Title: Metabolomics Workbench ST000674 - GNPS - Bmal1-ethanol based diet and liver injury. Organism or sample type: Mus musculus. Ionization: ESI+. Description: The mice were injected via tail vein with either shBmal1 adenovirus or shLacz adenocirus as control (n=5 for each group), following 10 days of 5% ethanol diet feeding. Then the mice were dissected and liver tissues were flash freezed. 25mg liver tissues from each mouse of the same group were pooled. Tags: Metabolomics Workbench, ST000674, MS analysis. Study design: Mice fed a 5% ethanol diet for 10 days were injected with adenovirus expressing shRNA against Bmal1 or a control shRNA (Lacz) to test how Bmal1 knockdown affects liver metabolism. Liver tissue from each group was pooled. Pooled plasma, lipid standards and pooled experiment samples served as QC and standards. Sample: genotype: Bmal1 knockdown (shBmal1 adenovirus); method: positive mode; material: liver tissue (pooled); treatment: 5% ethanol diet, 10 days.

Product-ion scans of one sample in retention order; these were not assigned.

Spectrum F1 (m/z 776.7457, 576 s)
strong (>30%): 758.7374 776.7443
medium (5-30%): 184.0719 264.2681 477.3938 479.4091 502.4974 503.4061 563.4996 575.5040 603.5280 605.5493
weak (<5%): 505.4281 520.5021 549.4889 577.5209 741.6781 759.6490

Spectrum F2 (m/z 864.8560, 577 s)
strong (>30%): 519.4393 549.4858 577.5169 623.5018
medium (5-30%): 311.2392 313.2728 339.2892 547.4706 551.5001 565.4815 573.4861 575.5017 591.4394 591.4955 603.5327 605.5396 847.6853
weak (<5%): 621.4867

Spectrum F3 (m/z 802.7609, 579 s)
strong (>30%): 184.0729 784.7523
medium (5-30%): 264.2687 481.4234 502.4967 503.4113 505.4248 520.5066 529.4256 549.4826 561.4915 563.5010 573.4900 575.5031 577.5178 589.5193 601.5219 785.6646

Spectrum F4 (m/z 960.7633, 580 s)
strong (>30%): 88.1137 601.5156 649.5182 925.7368
medium (5-30%): 339.2868 603.5323 615.4953 623.5052 625.5189 643.4783 645.4875 647.5087 651.5355 659.5194 661.4861 855.7986 873.7086 943.7391

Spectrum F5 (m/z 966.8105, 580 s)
strong (>30%): 621.4858
medium (5-30%): 311.2461 695.5015 949.7472
weak (<5%): 201.1638 227.1793 293.2266 385.2736 575.4978 601.5185 603.5347 619.4739 623.5018 645.4877 647.5026 651.5345 667.5266 931.7739

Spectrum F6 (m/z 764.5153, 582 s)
strong (>30%): 577.5178 623.4969 764.5218
medium (5-30%): 465.3940 467.4081 491.4074 519.4373 523.4679 549.4879 551.5015 575.5044 616.1799 617.1768
weak (<5%): 313.2793 493.4278 521.4581 547.4698 603.5405

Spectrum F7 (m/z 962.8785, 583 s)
strong (>30%): 88.1136 573.4850 601.5190 627.5332 651.5330 945.7513
medium (5-30%): 339.2883 575.5024 599.5001 603.5320 615.4983 617.5156 623.4997 625.5183 649.5168 653.5493 677.5560 927.7498

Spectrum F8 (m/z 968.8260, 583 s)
strong (>30%): 623.4999 951.7610
medium (5-30%): 311.2371 603.5337 604.5386 605.5432 621.4839 622.4900 625.5135 629.5462 645.4847 647.5040 649.5160 669.5426 671.5013 673.5178 697.5081 933.7895

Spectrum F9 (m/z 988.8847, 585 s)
strong (>30%): 88.1135 599.5013 627.5334 677.5480 971.7639
medium (5-30%): 339.2885 597.4819 601.5208 615.4969 625.5124 629.5457 643.5361 649.5165 651.5335 653.5431 667.5303 675.5255 953.7540

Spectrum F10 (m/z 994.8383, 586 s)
strong (>30%): 647.5027 648.5039 649.5103 977.7579
medium (5-30%): 429.3709 603.5300 650.5204 651.5261 672.5039 673.5083 695.5584 696.5058 697.5087 959.8051
weak (<5%): 311.2365 339.2839 655.5626 679.5662

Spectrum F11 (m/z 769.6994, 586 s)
strong (>30%): 628.5344 769.6984
medium (5-30%): 468.4110 469.4129 470.4200 494.4259 495.4304 496.4338 552.4922 578.5206 579.5229 580.5288
weak (<5%): 493.4245 497.4512 498.4461 523.4615 524.4687 551.4908

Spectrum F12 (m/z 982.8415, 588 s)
strong (>30%): 982.8271
medium (5-30%): 88.1136
weak (<5%): 355.0662 429.0876 432.0852 503.1051 504.1039 505.0971 506.1122 605.5536 623.4972 635.5076 636.5052 637.4996 900.7128 950.7886 965.7485 965.7988

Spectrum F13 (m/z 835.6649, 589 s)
strong (>30%): 184.0729 576.5042 578.5272
medium (5-30%): 59.0648 60.0760 185.0765 575.4918 575.5179 577.5174 604.5231 604.5476 652.5997 734.5707 776.5112 776.5876 800.7339 818.7097
weak (<5%): 605.5411

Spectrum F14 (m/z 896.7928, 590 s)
strong (>30%): 597.4828 598.4908 599.4970 600.5064 601.5099 879.7333
medium (5-30%): 337.2747 338.2777 573.4852 574.4900 575.4933 596.4735 602.5215 603.5247 624.5060 625.5104 861.7219
weak (<5%): 261.2218

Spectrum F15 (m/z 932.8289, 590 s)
strong (>30%): 599.5038 635.5023 915.7436
medium (5-30%): 88.1134 299.2359 337.2738 575.4996 586.4899 601.5230 603.5355 610.4913 611.4977 619.5360 633.4968 633.5459 637.5205 897.7413 914.8279

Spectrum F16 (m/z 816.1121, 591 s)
strong (>30%): 184.0723 577.5212
medium (5-30%): 517.4259 543.4443 549.4908 575.5044 782.5472 798.5630 799.6623
weak (<5%): 185.0749 205.1553 495.4333 515.4171 547.4775 603.5270 781.6545 782.5823 799.6918

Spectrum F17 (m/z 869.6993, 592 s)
strong (>30%): 547.4722 548.4752 570.4596 572.4745 601.5190 602.5217 852.7134
medium (5-30%): 549.4866 550.4896 569.4553 571.4713 574.4908 576.5050 596.4747 598.4903 600.5038 624.5057 626.5215

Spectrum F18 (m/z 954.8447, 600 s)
strong (>30%): 954.8406
medium (5-30%): 102.1290
weak (<5%): 60.0844 74.0987 88.1126 603.5283 937.7272 937.7983

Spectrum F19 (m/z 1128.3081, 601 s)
strong (>30%): 1128.3114
medium (5-30%): 355.0697 429.0866
weak (<5%): 147.0641 207.0313 221.0842 267.0021 281.0521 295.1035 341.0188 369.1226 415.0391 489.0525 503.1078 577.1265 1111.2932

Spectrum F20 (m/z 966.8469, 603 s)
strong (>30%): 966.8400
medium (5-30%): 88.1140 575.5036 577.5169
weak (<5%): 601.5179 603.5343 605.5508 629.5472 653.5486 655.5630 667.5329 693.5443 931.7776 949.7845

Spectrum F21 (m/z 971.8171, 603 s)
strong (>30%): 623.5027 624.5061 625.5179 626.5217 650.5214 954.7601
medium (5-30%): 311.2375 313.2712 339.2899 649.5168 671.5020 672.5062 697.5187 698.5221
weak (<5%): 203.1797 269.2272 293.2270 340.2943

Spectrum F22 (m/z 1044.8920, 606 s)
strong (>30%): 116.1446 1044.8848
medium (5-30%): 88.1210 872.7598 877.7393 878.7264 967.6754 1027.7010
weak (<5%): 74.1069 88.1102 89.1176 166.1325 214.1588 601.5214 603.5429 1009.8843

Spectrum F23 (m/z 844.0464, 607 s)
strong (>30%): 184.0717 521.4525 547.4666 549.4899 577.5152
medium (5-30%): 523.4626 547.4987 575.5012 603.5331 603.5531

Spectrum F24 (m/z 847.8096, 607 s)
strong (>30%): 547.4716 548.4749 549.4866 550.4894 573.4872 574.4899 575.5022 576.5045 601.5178 602.5215 830.7294
medium (5-30%): 263.2377 577.5192 578.5234 603.5347 604.5377 812.7195
weak (<5%): 845.0415

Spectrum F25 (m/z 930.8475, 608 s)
strong (>30%): 930.8397
medium (5-30%): 102.1292
weak (<5%): 60.0814 74.0983 100.1140 563.4947 601.5102 602.5133 603.5269 631.5075 648.6123 867.8234 912.8844 913.7237

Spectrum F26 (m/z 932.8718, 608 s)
strong (>30%): 102.1289 601.5249 604.5947 914.8323 915.7438
medium (5-30%): 103.1312 116.1430 264.2700 573.4922 577.5322 586.5999 603.5432 605.5408 615.5079 633.5079 635.5096 649.5104 855.7415

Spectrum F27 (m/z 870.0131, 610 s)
strong (>30%): 184.0727 523.4611 524.4691 596.4756 598.4738 782.5711 782.5969
medium (5-30%): 81.0722 523.4865 548.4783 574.4865 576.5146 595.4783 599.5125 602.5225 624.5035 768.5340 852.7357

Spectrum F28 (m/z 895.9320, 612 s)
strong (>30%): 549.4891 550.4913 551.5046 623.5026 808.5765
medium (5-30%): 116.1431 311.2407 573.4830 574.4886 576.5126 579.5289 595.4738 598.4907 599.5126 622.4886 624.5107 878.7255 879.7471

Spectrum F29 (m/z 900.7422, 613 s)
strong (>30%): 600.5058 601.5109 602.5212 603.5252 604.5376 605.5402 883.7646
medium (5-30%): 575.5012 576.5066 577.5093 599.5021 626.5215 627.5259 629.5402 865.7537
weak (<5%): 339.2885 340.2928 628.5362

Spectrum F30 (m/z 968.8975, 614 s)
strong (>30%): 88.1139 577.5172
medium (5-30%): 951.8018
weak (<5%): 657.5802
